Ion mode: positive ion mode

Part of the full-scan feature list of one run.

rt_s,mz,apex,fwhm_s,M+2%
202,594.547,1.0e4,3,-
202,594.294,8.1e3,3,-
202,942.399,6.1e3,4,-
202,792.060,3.4e3,3,-
203,998.690,1.0e4,3,-
203,341.131,3.7e3,2,-
203,282.907,3.4e3,3,-
203,489.313,3.3e3,2,-
204,922.618,1.4e4,3,-
204,830.661,1.4e4,3,-
204,922.395,1.4e4,3,-
204,830.353,1.9e4,4,-
204,754.962,1.7e4,2,-
204,755.149,1.3e4,3,-
204,991.562,6.4e3,2,-
204,922.511,1.2e4,4,-
204,655.342,1.0e4,2,-
204,922.953,5.8e3,4,-
204,427.678,5.0e3,2,-
204,834.252,3.7e3,3,-
205,991.316,1.7e4,2,-
205,933.178,1.0e4,5,-
205,905.922,3.7e3,3,-
205,759.568,5.4e3,7,-
205,933.064,1.4e4,4,-
205,388.194,5.0e3,2,-
206,203.063,1.4e4,3,-
206,257.979,4.7e3,4,-
206,255.945,1.3e4,5,-
206,218.977,4.2e3,3,-
206,525.796,3.3e3,2,-
206,273.955,4.0e3,5,-
207,257.975,4.4e3,8,-
207,218.974,4.4e3,7,-
207,154.990,3.3e3,30,-
207,638.350,4.3e3,3,-
207,721.180,4.2e3,2,-
208,272.933,8.4e3,9,-
208,721.291,3.4e3,3,-
208,81.521,1.3e4,91,-
208,678.876,3.4e3,2,-
209,324.169,1.5e4,2,-
209,834.996,1.2e4,4,-
209,775.357,1.3e4,3,-
209,304.248,9.3e3,2,-
209,229.143,5.8e3,4,-
209,904.669,4.9e3,1,-
209,835.385,4.6e3,3,-
209,256.954,3.9e3,5,-
209,775.642,8.3e3,3,-
209,284.054,6.7e3,3,-
209,229.139,5.6e3,6,-
209,687.871,3.8e3,5,-
209,359.103,3.5e3,2,-
209,759.563,3.4e3,2,-
210,184.002,1.4e4,119,-
210,262.073,8.6e3,4,-
210,687.550,4.9e3,3,-
210,687.710,3.7e3,3,-
210,282.903,3.4e3,3,-
210,331.207,9.0e3,4,-
210,176.553,4.3e3,36,-
210,825.045,3.3e3,2,-
210,236.168,3.2e3,2,-
211,98.984,4.9e3,2,-
211,316.055,1.9e4,2,-
211,188.920,1.5e4,1,-
211,231.907,1.0e4,15,-
211,101.950,8.5e3,76,-
211,273.953,7.4e3,22,-
211,218.977,4.4e3,2,-
212,690.045,4.7e3,2,-
212,828.049,4.3e3,2,-
213,171.149,2.5e4,3,-
213,712.047,1.6e4,2,-
213,758.559,7.2e3,2,-
213,678.564,4.3e3,2,-
213,678.769,3.8e3,2,-
214,689.881,5.2e3,5,-
214,272.936,8.2e3,3,-
214,648.765,5.0e3,2,-
215,255.010,3.6e3,5,-
215,61.008,4.9e3,92,-
215,282.907,3.2e3,4,-
216,218.974,4.0e3,12,-
216,695.880,1.7e4,2,-
216,476.908,1.0e4,2,-
216,706.865,7.6e3,2,-
216,772.406,4.6e3,3,-
216,613.848,3.8e3,2,-
216,236.164,5.0e3,6,-
217,607.553,5.9e3,3,-
217,236.168,5.9e3,5,-
217,825.443,5.3e3,3,-
217,607.300,4.4e3,2,-
217,809.723,3.6e3,1,-
217,149.061,1.4e4,3,-
217,236.999,5.9e3,22,-
217,217.104,4.0e3,3,-
217,282.903,3.6e3,5,-
218,861.419,7.1e3,3,-
218,439.165,6.6e3,2,-
218,656.060,5.2e3,2,-
218,525.051,4.0e3,2,-
218,295.045,3.9e3,2,-
218,655.809,3.3e3,2,-
218,646.322,2.0e4,2,-
218,861.431,7.1e3,2,-
218,312.152,5.4e3,2,-
218,656.313,4.6e3,3,-
218,524.851,3.6e3,2,-
218,256.954,3.5e3,8,-
218,255.013,3.3e3,2,-
218,255.945,1.3e4,10,-
218,780.545,3.8e3,3,-
219,736.393,7.1e3,2,-
219,736.146,4.9e3,3,-
219,703.573,3.8e3,11,-
219,115.960,3.6e3,27,-
219,796.767,3.7e3,2,-
219,768.256,3.5e3,2,-
219,104.008,3.3e3,83,-
220,218.151,5.4e3,20,-
220,82.014,6.0e3,120,-
221,737.237,1.8e4,3,-
221,885.078,1.1e4,3,-
221,885.277,6.9e3,3,-
221,743.730,4.8e3,3,-
221,799.102,4.4e3,3,-
221,799.264,4.0e3,2,-
221,798.941,3.3e3,2,-
221,737.403,2.1e4,2,-
221,884.676,1.9e4,2,-
221,884.882,1.7e4,3,-
221,884.480,1.6e4,2,-
221,737.735,1.2e4,2,-
221,737.066,6.3e3,3,-
221,884.274,6.1e3,3,-
221,743.560,3.9e3,3,-
221,892.269,3.8e3,2,-
221,892.460,3.3e3,3,-
222,416.351,9.9e3,2,-
222,229.139,3.3e3,7,-
222,255.945,1.3e4,5,-
223,784.579,5.1e3,6,-
223,272.933,8.3e3,4,-
223,814.437,3.5e3,2,-
223,857.785,3.5e3,2,-
224,595.347,2.2e4,2,-
224,814.838,8.1e3,3,-
224,815.035,7.5e3,3,-
224,257.975,4.1e3,3,-
224,115.960,3.3e3,14,-
225,337.225,1.0e4,2,-
225,256.954,3.3e3,12,-
225,783.583,3.6e3,5,-
225,740.363,4.8e3,2,-
225,740.039,4.3e3,3,-
226,837.657,9.0e3,2,-
226,837.455,8.9e3,2,-
226,837.859,5.5e3,2,-
226,837.258,7.0e3,2,-
226,231.907,6.2e3,11,-
226,761.913,9.7e3,3,-
226,914.094,7.3e3,3,-
226,762.243,5.4e3,2,-
226,853.263,5.4e3,2,-
226,257.979,4.4e3,5,-
226,853.857,4.3e3,2,-
226,853.053,4.2e3,2,-
227,914.293,7.8e3,3,-
227,853.459,7.6e3,2,-
227,761.750,6.8e3,3,-
227,853.656,6.8e3,2,-
227,913.887,6.6e3,2,-
227,893.251,3.6e3,5,-
227,929.491,4.4e3,2,-
227,282.903,3.3e3,4,-
228,385.147,2.3e4,2,-
228,255.945,1.1e4,16,-
228,401.113,3.8e3,2,-
228,892.991,3.8e3,3,-
228,785.578,3.8e3,7,-
228,806.561,4.0e3,5,-
229,218.974,3.6e3,9,-
229,440.264,3.5e3,10,-
229,204.174,5.2e3,2,-
229,237.002,5.1e3,3,-
229,844.047,4.1e3,2,-
229,892.980,3.5e3,2,-
230,272.933,7.5e3,2,-
230,844.449,4.4e3,2,-
230,399.265,3.6e3,5,-
230,844.650,3.5e3,3,-
230,255.942,1.1e4,3,-
230,272.936,6.6e3,2,-
230,871.966,5.4e3,3,-
230,315.179,3.9e3,3,-
230,257.975,3.7e3,3,-
231,398.761,7.3e3,22,-
231,478.327,4.1e3,22,-
231,167.085,1.9e4,2,-
231,759.570,9.2e3,12,-
231,783.571,3.8e3,5,-
231,152.061,3.7e3,2,-
231,361.200,1.5e4,2,-
231,742.900,4.3e3,2,-
232,231.907,6.0e3,7,-
232,742.655,5.6e3,2,-
233,783.556,5.8e3,7,-
233,806.583,4.7e3,4,-
233,788.614,4.2e3,3,-
234,808.577,3.8e3,3,-
235,810.591,4.6e3,7,-
235,399.769,4.0e3,31,-
235,758.567,2.3e4,23,-
235,780.552,1.1e4,19,-
235,407.135,5.7e3,2,-
236,774.840,4.4e3,2,-
236,785.704,1.2e4,3,-
236,761.583,7.9e3,12,-
236,806.557,5.4e3,6,-
236,883.410,2.4e4,4,-
236,782.564,1.0e4,10,-
237,883.532,2.0e4,6,-
237,831.617,1.7e4,3,-
237,748.313,8.6e3,3,-
237,883.654,1.5e4,6,-
237,785.587,1.6e4,4,32
237,942.503,1.6e4,3,-
237,760.581,1.5e4,22,-
237,784.581,1.2e4,11,-
238,721.245,1.9e4,3,-
238,757.409,1.8e4,2,-
238,946.373,1.1e4,5,-
238,721.577,7.3e3,2,-
238,884.913,4.4e3,2,-
238,757.209,1.7e4,3,-
238,890.772,1.7e4,2,-
238,781.557,5.8e3,6,-
238,810.602,5.4e3,4,-
239,946.621,6.8e3,3,-
240,784.586,8.2e3,7,-
240,942.302,1.8e4,4,-
240,782.563,8.4e3,9,-
240,810.590,4.7e3,4,-
240,881.472,3.9e3,2,-
241,198.940,1.7e4,1,-
241,788.619,5.6e3,14,-
241,881.757,3.8e3,4,-
242,992.711,6.8e3,2,-
242,936.614,4.6e3,2,-
242,934.615,4.5e3,3,-
242,758.401,4.5e3,4,-
242,366.139,1.4e4,15,-
243,512.197,1.3e4,15,-
243,992.832,5.2e3,4,-
243,658.248,4.0e3,15,-
244,797.423,4.6e3,4,-
244,479.211,5.9e3,2,-
244,810.600,4.7e3,3,-
244,621.210,4.2e3,9,-
245,808.571,3.7e3,4,-
245,759.575,6.4e3,2,-
245,992.660,4.9e3,3,-
246,657.234,4.6e3,21,-
246,255.010,3.7e3,29,-
247,236.999,4.2e3,3,-
247,427.267,3.4e3,2,-
247,890.529,4.3e3,3,-
248,296.116,6.3e3,2,-
248,299.111,4.7e3,2,-
249,988.713,7.0e3,3,-
249,759.576,4.2e3,2,-
249,991.248,3.8e3,2,-
249,806.565,3.3e3,7,-
250,375.234,4.5e3,2,-
250,810.584,3.8e3,2,-
251,236.999,4.7e3,4,-
252,213.147,3.6e3,2,-
252,599.202,3.5e3,2,-
253,810.599,4.0e3,4,-
253,487.155,5.0e3,2,-
253,856.930,3.8e3,3,-
253,357.138,3.8e3,3,-
253,294.089,2.3e4,2,31
253,238.064,2.1e4,2,-
253,447.106,4.3e3,2,-
254,238.061,2.2e4,3,-
254,266.174,8.8e3,2,-
254,226.182,5.2e3,2,-
254,237.002,4.4e3,8,-
254,206.037,3.4e3,2,-
254,272.933,5.3e3,1,-
256,851.703,1.1e4,4,-
256,929.312,1.0e4,6,-
257,479.142,2.4e4,3,102
257,439.160,4.9e3,3,-
257,786.344,7.1e3,4,-
257,780.550,4.0e3,8,-
257,202.215,8.4e3,2,-
257,290.073,7.9e3,4,-
257,272.933,5.6e3,3,-
257,292.073,3.7e3,3,-
257,784.577,3.3e3,3,-
258,781.545,3.8e3,2,-
259,353.229,7.2e3,3,-
261,262.236,1.2e4,3,-
261,236.999,4.8e3,9,-
261,199.184,1.2e4,3,-
262,377.152,1.7e4,2,31
262,190.065,4.3e3,2,-
262,192.078,3.7e3,2,-
262,423.378,9.1e3,2,-
262,180.079,4.1e3,2,-
262,205.078,3.7e3,2,-
262,115.962,3.6e3,16,-
263,255.945,9.6e3,9,-
263,782.559,4.5e3,4,-
264,585.268,4.5e3,2,-
264,255.010,3.5e3,14,-
264,219.899,3.2e3,4,-
264,246.151,5.5e3,4,-
265,237.002,5.0e3,3,-
265,177.952,4.7e3,28,-
265,216.098,4.2e3,3,-
265,851.873,3.6e3,3,-
266,181.086,7.7e3,3,-
266,255.942,9.3e3,6,-
266,210.185,4.0e3,2,-
267,90.526,3.4e3,19,-
267,759.565,4.1e3,5,-
267,257.131,3.6e3,2,-
267,126.990,4.1e3,9,-
267,782.569,3.5e3,12,-
268,236.999,4.8e3,2,-
269,255.945,9.2e3,4,-
269,657.231,6.2e3,10,-
269,761.579,3.4e3,7,-
270,272.936,6.4e3,1,-
270,465.450,4.2e3,3,-
270,115.962,3.8e3,4,-
271,316.055,1.6e4,2,-
271,188.919,1.3e4,1,-
271,101.950,1.0e4,100,-
271,231.907,9.2e3,60,-
271,280.097,7.7e3,2,-
271,216.951,3.3e3,8,-
271,141.958,4.8e3,25,-
272,353.144,3.4e3,2,-
272,261.110,4.0e3,3,-
272,181.120,3.6e3,3,-
274,557.218,1.5e4,2,-
274,177.951,5.0e3,7,-
275,282.903,3.6e3,14,-
276,287.173,5.6e3,3,-
276,219.899,3.4e3,5,-
276,112.978,1.5e4,126,-
277,605.549,3.9e3,23,-
277,367.137,6.5e3,3,-
277,257.975,3.9e3,6,-
278,261.110,3.2e3,5,-
278,782.567,3.3e3,4,-
279,250.177,1.2e4,7,-
279,218.151,4.7e3,34,-
280,279.092,1.2e4,33,-
280,301.074,4.5e3,70,-
282,271.188,9.7e3,3,-
283,177.954,5.1e3,6,-
283,247.176,4.9e3,3,-
283,467.469,5.1e3,3,-
284,223.066,3.9e3,2,-
284,292.150,1.8e4,3,-
285,583.260,3.7e3,3,-
285,255.945,1.0e4,8,-
285,257.979,3.5e3,5,-
285,279.096,8.0e3,3,-
285,437.148,7.0e3,3,-
285,237.002,5.7e3,6,-
285,255.010,3.8e3,40,-
286,282.907,3.7e3,3,-
287,359.289,4.6e3,2,-
287,229.139,3.3e3,13,-
287,206.189,3.2e3,3,-
288,128.019,1.0e4,126,-
288,491.233,4.2e3,3,-
288,760.574,4.5e3,2,-
288,282.903,3.7e3,4,-
289,255.945,1.1e4,3,-
289,256.954,3.5e3,30,-
290,373.273,2.3e4,3,-
290,353.156,9.7e3,3,-
290,244.638,7.9e3,3,-
290,447.242,5.0e3,3,-
290,233.130,4.8e3,3,-
290,431.276,4.7e3,2,-
290,493.246,3.6e3,3,-
290,219.899,3.6e3,6,-
290,225.911,3.6e3,14,-
291,309.130,2.6e4,3,-
